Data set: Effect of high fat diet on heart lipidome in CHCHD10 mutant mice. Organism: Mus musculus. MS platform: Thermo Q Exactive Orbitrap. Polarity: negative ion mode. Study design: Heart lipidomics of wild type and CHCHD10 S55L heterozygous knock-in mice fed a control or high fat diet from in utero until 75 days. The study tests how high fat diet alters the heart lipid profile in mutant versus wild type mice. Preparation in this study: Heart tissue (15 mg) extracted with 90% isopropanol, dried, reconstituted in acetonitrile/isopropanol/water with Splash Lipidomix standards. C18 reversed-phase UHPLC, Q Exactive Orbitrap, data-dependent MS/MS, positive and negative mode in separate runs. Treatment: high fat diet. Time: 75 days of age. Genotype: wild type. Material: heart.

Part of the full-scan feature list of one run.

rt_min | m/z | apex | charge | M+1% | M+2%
18.99 | 772.5937 | 3.7e5 | 1 | 47 | -
18.99 | 797.5874 | 1.2e5 | - | - | -
18.99 | 915.5960 | 1.1e5 | - | - | -
19.01 | 1582.0825 | 1.6e5 | - | - | -
19.01 | 828.5737 | 1.2e5 | 1 | 67 | -
19.01 | 709.5517 | 1.1e5 | - | - | -
19.01 | 822.5668 | 9.9e4 | - | - | -
19.01 | 235.9258 | 8.6e4 | - | - | -
19.03 | 851.5118 | 3.5e5 | - | - | -
19.03 | 846.5768 | 2.3e5 | - | - | -
19.03 | 834.6033 | 1.2e5 | - | - | -
19.03 | 826.5630 | 1.1e5 | - | - | -
19.03 | 1134.7069 | 8.4e4 | - | - | -
19.05 | 873.6003 | 3.3e5 | 1 | 61 | -
19.05 | 903.5169 | 1.7e5 | - | - | -
19.05 | 1584.9387 | 1.6e5 | - | - | -
19.05 | 821.6394 | 1.4e5 | - | - | -
19.05 | 852.5767 | 9.8e4 | - | - | -
19.05 | 1586.9424 | 6.7e4 | - | - | -
19.05 | 602.8919 | 5.9e4 | - | - | -
19.06 | 858.5281 | 3.6e5 | - | - | -
19.06 | 922.5815 | 2.6e5 | 1 | 49 | -
19.06 | 906.5862 | 1.5e5 | - | - | -
19.06 | 726.5432 | 8.4e4 | - | - | -
19.08 | 1510.0866 | 5.1e5 | - | - | -
19.08 | 1512.0879 | 2.6e5 | - | - | -
19.08 | 1255.7165 | 2.3e5 | 1 | 78 | -
19.08 | 827.5144 | 1.8e5 | - | - | -
19.08 | 898.5804 | 1.4e5 | - | - | -
19.08 | 1237.7480 | 1.3e5 | - | - | -
19.08 | 826.5001 | 1.2e5 | - | - | -
19.08 | 1532.0664 | 1.2e5 | - | - | -
19.08 | 242.1759 | 4.9e4 | - | - | -
19.10 | 1304.0511 | 1.8e5 | 1 | 104 | -
19.10 | 1555.1452 | 1.4e5 | - | - | -
19.10 | 841.6439 | 1.3e5 | - | - | -
19.10 | 878.5176 | 1.2e5 | - | - | -
19.10 | 1566.9683 | 1.1e5 | - | - | -
19.10 | 867.5952 | 9.1e4 | - | - | -
19.12 | 1486.0813 | 3.9e5 | 1 | 90 | -
19.12 | 1586.1502 | 3.4e5 | 1 | 69 | -
19.12 | 873.6701 | 2.7e5 | 1 | 52 | -
19.12 | 1560.1341 | 1.8e5 | - | - | -
19.12 | 682.5037 | 7.6e4 | - | - | -
19.14 | 1280.0523 | 4.5e5 | 1 | 78 | 51
19.14 | 1494.0959 | 2.7e5 | 1 | 99 | -
19.14 | 1540.0734 | 2.5e5 | 1 | 102 | -
19.14 | 905.5073 | 2.1e5 | - | - | -
19.14 | 696.4896 | 2.1e5 | - | - | -
19.14 | 1466.9729 | 1.8e5 | - | - | -
19.14 | 1559.9253 | 1.7e5 | - | - | -
19.14 | 848.6794 | 1.4e5 | - | - | -
19.14 | 593.5334 | 1.2e5 | - | - | -
19.16 | 1260.7524 | 2.9e5 | - | - | -
19.16 | 1584.1329 | 2.4e5 | - | - | -
19.16 | 922.4757 | 2.1e5 | - | - | -
19.16 | 473.2827 | 1.9e5 | 1 | 26 | -
19.16 | 567.5117 | 1.6e5 | - | - | -
19.16 | 1549.0789 | 1.4e5 | - | - | -
19.16 | 635.8812 | 6.2e4 | - | - | -
19.18 | 773.9759 | 3.3e5 | - | - | -
19.18 | 962.6356 | 1.8e5 | - | - | -
19.18 | 754.5574 | 1.8e5 | - | - | -
19.18 | 874.4728 | 1.5e5 | - | - | -
19.18 | 1288.0556 | 1.4e5 | 1 | 93 | -
19.18 | 841.5788 | 1.3e5 | - | - | -
19.18 | 876.7129 | 1.3e5 | - | - | -
19.18 | 1496.1243 | 5.9e4 | - | - | -
19.20 | 904.5052 | 4.2e5 | - | - | -
19.20 | 775.1174 | 3.0e5 | 3 | 103 | -
19.20 | 215.0101 | 2.1e5 | - | - | -
19.20 | 1556.1066 | 2.0e5 | 1 | 71 | -
19.20 | 1558.9210 | 1.8e5 | - | - | -
19.20 | 776.1191 | 1.7e5 | - | - | -
19.20 | 379.2682 | 1.6e5 | - | - | -
19.20 | 862.6995 | 1.5e5 | - | - | -
19.20 | 265.1476 | 1.4e5 | - | - | -
19.20 | 1468.8882 | 1.3e5 | - | - | -
19.20 | 327.2328 | 1.2e5 | - | - | -
19.20 | 209.6802 | 5.0e4 | - | - | -
19.22 | 1566.0871 | 4.9e5 | 1 | 78 | -
19.22 | 818.5318 | 4.9e5 | 1 | 52 | -
19.22 | 1585.1374 | 2.1e5 | - | - | -
19.22 | 1315.0672 | 2.0e5 | - | - | -
19.22 | 652.5034 | 1.6e5 | - | - | -
19.22 | 697.4905 | 1.5e5 | - | - | -
19.22 | 1561.1376 | 1.3e5 | - | - | -
19.22 | 221.1545 | 1.1e5 | - | - | -
19.22 | 210.3879 | 9.8e4 | - | - | -
19.22 | 210.3831 | 9.2e4 | - | - | -
19.22 | 209.6760 | 5.4e4 | - | - | -
19.24 | 858.5055 | 4.0e5 | - | - | -
19.24 | 961.4789 | 3.5e5 | 1 | 69 | -
19.24 | 1259.7525 | 3.0e5 | - | - | -
19.24 | 872.5206 | 2.9e5 | 1 | 45 | -
19.24 | 712.5275 | 2.1e5 | - | - | -
19.24 | 634.8809 | 2.0e5 | - | - | -
19.24 | 1548.0811 | 1.5e5 | - | - | -
19.24 | 774.9787 | 1.3e5 | - | - | -
19.24 | 481.3326 | 9.7e4 | - | - | -
